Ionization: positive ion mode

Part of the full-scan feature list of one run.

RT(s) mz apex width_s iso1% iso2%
131 216.086 2.6e3 16 - -
132 273.951 8.8e3 2 - -
132 355.671 8.2e3 2 38 -
132 284.168 6.9e3 2 - -
132 345.200 3.5e3 2 - -
132 374.644 2.9e3 2 - -
132 207.109 1.3e4 2 10 -
132 384.557 8.0e3 3 - -
132 389.236 3.4e3 2 - -
132 241.979 2.8e3 4 - -
132 378.552 2.7e3 3 81 -
132 397.204 2.6e3 2 - -
132 272.936 7.0e3 7 - -
132 118.122 6.4e3 22 - -
132 403.153 2.5e3 3 - -
132 269.106 2.5e3 3 - -
132 444.871 2.5e3 2 - -
133 384.184 1.0e4 3 40 -
133 384.682 3.7e3 3 - -
133 334.157 3.2e3 2 25 -
133 433.563 2.7e3 2 - -
133 593.325 4.9e3 2 - -
133 402.188 2.8e3 3 - -
133 345.213 9.1e3 2 36 -
133 279.092 6.8e3 4 - -
133 325.921 2.6e3 2 - -
134 517.259 1.0e4 3 23 -
134 356.207 3.0e3 3 - -
134 137.970 2.6e3 29 - -
134 391.190 7.2e3 2 43 -
134 272.933 7.0e3 2 - -
134 729.415 4.6e3 2 - -
134 630.343 3.9e3 3 - -
134 220.020 3.0e3 4 - -
134 218.151 7.3e3 27 - -
134 220.026 2.7e3 3 - -
134 278.030 2.5e3 3 - -
134 600.802 2.5e3 2 - -
135 176.554 4.6e3 81 - -
135 307.904 2.5e3 14 - -
135 218.977 4.9e3 6 - -
135 274.965 3.2e3 3 - -
135 515.781 2.7e3 2 42 -
136 273.951 8.7e3 4 - -
136 167.549 4.2e3 57 - -
136 364.716 3.7e3 2 - -
136 147.034 3.6e3 18 - -
136 270.191 3.1e3 3 - -
136 220.023 2.9e3 7 - -
136 373.722 3.5e3 2 - -
136 428.259 3.4e3 2 - -
136 476.762 2.8e3 2 - -
136 213.111 2.7e3 4 - -
137 181.070 5.4e3 2 - -
137 218.974 4.5e3 2 - -
137 291.103 3.6e3 2 - -
137 145.004 2.8e3 3 - -
138 218.148 7.2e3 3 17 -
138 340.682 2.9e3 3 - -
138 282.907 2.8e3 6 - -
138 372.963 2.7e3 2 - -
138 298.097 1.2e4 4 15 -
138 239.149 1.1e4 2 - -
138 139.017 9.1e3 177 - -
138 70.012 5.8e3 115 - -
138 136.061 4.9e3 5 - -
138 201.110 3.2e3 2 - -
138 282.903 2.7e3 6 - -
138 279.092 6.9e3 2 - -
138 230.138 5.2e3 3 - -
138 169.045 4.5e3 137 - -
138 277.103 4.3e3 3 - -
138 408.734 4.1e3 2 33 -
138 364.964 3.0e3 4 - -
138 353.217 3.5e3 4 - -
138 274.965 3.5e3 2 - -
138 289.922 2.4e3 2 - -
139 257.979 5.9e3 3 - -
139 443.763 4.0e3 2 - -
139 256.954 2.8e3 5 - -
139 592.516 2.6e3 3 - -
139 154.989 5.3e3 70 - -
139 334.141 3.3e3 2 - -
139 615.321 2.8e3 2 - -
139 423.260 5.9e3 2 44 -
140 148.111 1.5e4 2 14 -
140 346.219 1.1e4 2 22 -
140 229.152 6.8e3 5 - -
140 615.121 3.6e3 3 - -
140 447.993 3.5e3 1 - -
140 435.234 3.2e3 2 - -
140 289.049 1.4e4 2 - -
140 188.318 1.2e4 2 - -
140 130.064 1.1e4 2 - -
140 142.065 9.7e3 2 - -
140 306.038 7.3e3 2 - -
140 145.083 6.5e3 2 - -
140 243.044 6.3e3 2 - -
140 372.999 5.2e3 2 - -
140 434.571 4.8e3 2 - -
